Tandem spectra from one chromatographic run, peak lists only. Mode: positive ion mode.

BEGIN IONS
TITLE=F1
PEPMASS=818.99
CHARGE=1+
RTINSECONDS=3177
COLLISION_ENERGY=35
242.02 10
243.33 2
244.11 6
342.00 2
344.11 6
346.02 20
347.06 3
348.02 14
348.96 3
350.07 5
403.99 2
437.97 19
439.33 7
440.00 100
441.03 27
441.94 86
442.95 18
443.95 19
455.65 1
456.95 4
457.60 7
458.57 4
459.58 6
461.38 1
531.77 2
533.93 14
534.99 4
535.96 10
536.94 4
537.92 3
617.26 1
619.01 8
620.15 1
621.12 7
722.74 3
801.47 2
END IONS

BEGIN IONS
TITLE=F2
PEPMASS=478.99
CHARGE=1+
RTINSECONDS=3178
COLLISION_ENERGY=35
437.99 100
439.01 16
454.71 1
455.50 9
END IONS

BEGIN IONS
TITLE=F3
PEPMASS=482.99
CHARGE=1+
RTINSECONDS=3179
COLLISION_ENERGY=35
440.01 29
441.08 41
442.01 100
442.97 18
457.57 4
458.60 5
459.52 9
460.57 1
END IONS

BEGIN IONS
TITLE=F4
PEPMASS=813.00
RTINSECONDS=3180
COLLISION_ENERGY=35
242.11 10
316.93 2
341.98 4
343.92 18
345.04 2
345.98 6
437.97 100
439.11 13
440.03 50
454.81 2
455.59 4
457.38 4
531.91 17
533.20 3
534.01 5
538.77 2
617.09 5
618.12 2
619.18 2
666.40 6
680.50 24
681.42 7
720.98 1
722.69 1
723.50 3
728.65 2
736.74 18
737.46 53
738.46 4
788.28 2
788.90 8
789.76 3
794.17 3
795.32 1
802.58 19
803.44 4
END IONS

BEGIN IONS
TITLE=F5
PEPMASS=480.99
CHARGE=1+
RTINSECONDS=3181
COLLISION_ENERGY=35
438.00 31
438.99 11
439.96 100
440.93 17
455.64 3
457.47 10
458.69 2
END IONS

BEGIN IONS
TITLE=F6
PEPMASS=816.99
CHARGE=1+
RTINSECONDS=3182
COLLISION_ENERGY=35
242.03 8
244.05 4
260.01 2
317.08 1
342.05 2
343.95 11
344.93 2
346.01 17
347.15 2
348.02 5
437.98 47
439.34 21
439.96 100
440.91 16
441.95 33
443.00 4
444.14 1
455.50 3
456.53 1
457.52 7
458.65 2
459.57 2
531.91 7
533.07 2
534.00 15
535.15 3
536.08 5
617.14 2
618.45 3
619.11 5
620.00 2
621.14 2
720.82 1
722.91 2
END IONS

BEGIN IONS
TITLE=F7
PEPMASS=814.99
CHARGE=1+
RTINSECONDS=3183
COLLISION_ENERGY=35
242.05 8
243.11 1
244.12 2
260.02 1
317.07 1
342.02 3
343.34 2
344.03 17
345.02 2
346.02 11
347.00 1
402.24 1
437.99 100
438.98 17
439.94 74
440.97 10
442.06 2
454.84 1
455.59 5
456.63 1
457.58 4
531.93 11
533.00 3
533.96 10
534.92 2
617.05 6
618.04 2
619.05 4
620.05 1
720.93 2
738.08 1
END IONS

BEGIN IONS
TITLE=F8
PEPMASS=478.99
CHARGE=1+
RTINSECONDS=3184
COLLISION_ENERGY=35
437.99 100
438.96 20
454.72 1
455.74 8
END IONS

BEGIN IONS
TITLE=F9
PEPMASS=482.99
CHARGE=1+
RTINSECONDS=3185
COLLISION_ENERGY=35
439.94 42
440.97 34
441.90 100
442.90 15
457.51 5
458.58 3
459.56 9
END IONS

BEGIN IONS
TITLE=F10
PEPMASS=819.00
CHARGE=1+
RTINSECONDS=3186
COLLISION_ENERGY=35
242.06 6
243.58 2
244.28 5
246.16 2
261.92 2
343.53 1
344.14 4
345.18 2
346.00 16
346.98 5
347.96 14
349.03 1
349.97 3
404.13 3
437.98 16
439.92 100
441.00 19
441.97 87
442.99 12
443.99 15
445.93 2
456.49 1
457.43 6
458.45 3
459.46 6
460.72 2
532.03 4
533.11 1
533.94 14
534.91 3
536.00 12
538.03 3
619.00 6
620.13 2
621.20 5
722.80 2
END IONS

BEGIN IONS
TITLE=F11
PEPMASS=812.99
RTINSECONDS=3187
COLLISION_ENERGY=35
242.11 9
244.15 2
308.25 3
342.01 2
343.90 18
344.78 2
346.03 8
437.99 100
438.96 14
439.91 46
455.66 9
457.52 4
523.24 2
532.06 11
533.02 3
533.99 6
617.14 5
619.04 4
658.35 2
666.10 5
666.93 4
680.16 28
680.98 23
723.10 10
728.30 4
736.73 56
737.50 70
738.46 4
780.23 2
788.65 25
789.42 3
790.05 2
793.54 4
794.46 5
802.50 52
803.39 2
END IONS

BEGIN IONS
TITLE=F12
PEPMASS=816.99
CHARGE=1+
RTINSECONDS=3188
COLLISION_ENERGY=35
242.09 6
244.08 6
261.81 1
288.98 1
306.05 2
342.05 3
343.93 13
345.06 2
345.96 18
346.79 2
348.01 8
350.26 1
404.10 2
437.97 50
439.23 12
440.02 100
441.02 21
441.95 46
442.98 5
443.97 3
455.52 3
456.69 2
457.46 5
458.45 1
459.48 3
531.84 9
533.16 3
533.93 15
534.97 3
535.93 8
617.14 2
618.98 8
619.97 3
621.12 3
720.57 2
722.44 2
END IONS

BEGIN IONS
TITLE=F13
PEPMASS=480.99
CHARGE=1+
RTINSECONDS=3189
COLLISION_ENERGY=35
438.01 25
439.19 16
440.02 100
440.96 19
455.48 3
456.73 3
457.58 9
458.63 1
END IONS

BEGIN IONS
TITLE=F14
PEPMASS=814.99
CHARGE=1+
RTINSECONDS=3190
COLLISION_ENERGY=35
242.05 11
244.07 3
260.07 1
284.99 1
340.17 2
342.08 6
343.85 18
344.68 3
346.00 11
347.98 2
355.05 1
438.00 81
439.05 16
440.02 100
441.06 11
442.03 20
455.57 5
456.73 3
457.51 7
531.93 12
532.90 4
533.90 13
534.89 3
536.01 3
617.07 5
619.09 8
620.87 1
719.09 1
720.86 2
721.77 1
722.76 2
END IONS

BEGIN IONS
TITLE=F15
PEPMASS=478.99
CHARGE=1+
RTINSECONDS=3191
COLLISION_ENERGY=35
437.95 100
438.94 15
454.76 1
455.57 9
456.67 1
END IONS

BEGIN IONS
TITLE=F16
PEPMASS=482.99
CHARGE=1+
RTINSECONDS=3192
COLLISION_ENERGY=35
439.98 38
440.98 34
441.95 100
442.98 17
457.51 4
458.41 4
459.47 9
460.71 1
END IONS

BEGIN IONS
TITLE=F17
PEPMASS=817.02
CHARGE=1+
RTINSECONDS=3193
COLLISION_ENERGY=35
242.11 6
244.15 4
259.93 1
340.17 1
341.96 3
343.89 11
345.09 2
346.02 13
347.04 2
348.03 4
404.08 1
438.00 45
439.13 12
439.95 100
440.93 18
441.94 31
442.92 4
455.58 3
457.41 8
458.55 1
459.55 2
531.93 6
532.97 1
533.97 16
534.96 3
535.96 5
617.00 3
619.14 6
620.08 2
621.02 2
720.75 2
722.90 1
END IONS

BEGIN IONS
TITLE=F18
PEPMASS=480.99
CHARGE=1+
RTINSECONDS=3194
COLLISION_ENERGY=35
438.01 6
439.18 18
440.04 100
441.10 17
456.53 3
457.63 12
END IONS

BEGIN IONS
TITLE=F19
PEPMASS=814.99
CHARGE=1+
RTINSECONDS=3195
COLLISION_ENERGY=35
242.14 10
243.50 1
244.18 2
259.99 1
316.95 1
340.23 1
341.99 3
343.12 3
344.00 18
345.04 2
346.05 15
348.00 2
353.00 1
402.01 2
437.92 73
438.97 16
439.95 100
440.87 11
441.96 20
455.41 5
456.49 1
457.60 6
531.99 13
533.47 4
534.09 13
535.02 2
536.02 3
617.03 7
618.14 2
619.17 6
721.10 2
END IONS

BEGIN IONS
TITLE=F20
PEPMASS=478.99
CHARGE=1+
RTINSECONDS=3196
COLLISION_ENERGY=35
437.93 100
438.97 16
455.50 9
456.64 2
END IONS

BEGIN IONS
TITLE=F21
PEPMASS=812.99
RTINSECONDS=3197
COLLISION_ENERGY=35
242.04 6
288.93 1
308.26 2
342.08 3
343.99 15
345.07 3
346.08 7
437.97 100
438.98 13
440.04 46
455.76 7
457.46 4
458.26 2
531.88 11
532.72 1
534.03 6
552.18 1
617.20 4
619.17 7
666.20 2
667.04 3
680.51 10
681.56 3
720.98 2
722.57 3
723.29 4
727.79 1
728.49 3
736.68 14
737.50 29
738.31 1
780.23 2
788.59 6
796.47 2
802.67 17
803.59 2
END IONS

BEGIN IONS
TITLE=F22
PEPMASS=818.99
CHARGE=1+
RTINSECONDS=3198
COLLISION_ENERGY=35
242.11 4
243.17 1
244.22 8
309.74 1
343.87 7
345.06 3
345.97 15
346.98 2
348.07 14
350.02 2
438.04 17
439.31 9
440.01 93
441.04 24
441.96 100
442.92 14
443.92 13
444.89 2
456.02 4
457.11 2
457.72 5
458.70 2
459.48 6
531.87 3
533.95 12
534.93 5
536.02 14
537.05 3
538.05 3
618.51 2
619.12 5
620.12 2
621.22 4
622.10 2
722.90 2
724.12 2
END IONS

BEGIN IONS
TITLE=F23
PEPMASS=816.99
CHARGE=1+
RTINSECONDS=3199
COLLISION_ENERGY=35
242.04 6
244.13 3
259.93 1
308.00 1
340.16 1
342.07 2
343.97 9
344.98 2
346.02 14
346.95 3
348.11 4
438.01 42
438.99 9
439.97 100
441.02 17
441.90 27
443.06 4
443.93 1
455.45 3
456.61 2
457.56 7
459.56 2
531.91 8
533.12 2
533.96 11
534.95 3
536.04 4
617.08 3
619.01 6
620.05 2
621.12 2
720.78 1
722.81 2
END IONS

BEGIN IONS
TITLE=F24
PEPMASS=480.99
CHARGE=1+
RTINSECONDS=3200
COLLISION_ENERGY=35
438.01 13
439.17 20
440.00 100
440.97 17
455.53 2
456.61 2
457.51 9
458.57 1
END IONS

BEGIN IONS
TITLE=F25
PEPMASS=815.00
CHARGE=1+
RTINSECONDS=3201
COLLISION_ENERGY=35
242.15 9
244.17 3
257.95 1
260.03 1
340.12 2
342.03 4
343.99 17
345.21 3
345.98 14
347.99 2
401.99 1
403.96 2
437.94 85
438.93 14
440.01 100
441.08 9
442.06 19
454.72 1
455.53 4
457.20 4
457.86 3
458.51 1
459.64 2
523.10 1
531.97 13
532.94 4
534.05 11
535.02 1
536.03 2
617.20 5
618.02 2
619.13 6
620.09 1
621.26 3
720.90 2
722.82 2
END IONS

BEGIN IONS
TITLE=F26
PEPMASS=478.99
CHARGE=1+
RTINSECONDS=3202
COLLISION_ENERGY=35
437.92 100
438.91 15
454.89 3
455.62 7
456.63 2
END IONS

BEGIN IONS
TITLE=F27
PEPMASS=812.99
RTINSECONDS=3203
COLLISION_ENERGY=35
242.17 5
244.18 3
308.22 2
340.22 1
341.95 2
343.14 1
344.01 15
345.98 10
437.92 100
438.96 10
440.08 53
455.41 6
457.49 4
531.95 12
533.13 3
533.98 5
617.06 6
619.15 2
666.49 7
667.26 2
671.74 2
680.14 14
680.76 14
681.38 2
720.68 2
723.25 6
727.66 2
728.49 3
737.01 68
737.88 10
738.77 4
788.71 17
793.64 5
794.44 5
802.42 28
803.03 17
END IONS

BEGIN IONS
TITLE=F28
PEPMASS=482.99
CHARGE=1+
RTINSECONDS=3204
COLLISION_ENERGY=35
440.21 100
441.07 16
441.97 56
443.00 2
456.88 2
457.61 7
458.56 1
459.47 5
END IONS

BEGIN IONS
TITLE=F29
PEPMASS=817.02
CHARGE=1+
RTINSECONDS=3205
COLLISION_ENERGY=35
242.12 7
243.34 1
244.11 4
259.93 1
342.11 2
344.02 14
344.99 3
345.97 18
347.14 2
348.00 6
437.96 42
439.06 8
440.00 100
441.06 19
442.00 40
443.02 5
444.15 6
455.46 3
456.86 2
457.56 7
459.61 4
532.03 5
533.22 2
534.02 14
535.07 6
535.93 5
538.12 1
617.28 2
618.46 2
619.16 6
620.12 3
621.26 4
722.93 2
END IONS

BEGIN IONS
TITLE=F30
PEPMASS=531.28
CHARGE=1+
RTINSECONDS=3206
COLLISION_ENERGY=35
219.21 1
233.21 22
234.28 3
295.11 6
297.07 100
298.21 13
314.71 5
315.84 1
END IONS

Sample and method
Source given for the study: Lotus japonicus
Instrument: LTQ-FT (Thermo Fisher Scientific)
Sample: ecotype: B-129; tissue: stem; organism: Lotus japonicus
Dataset: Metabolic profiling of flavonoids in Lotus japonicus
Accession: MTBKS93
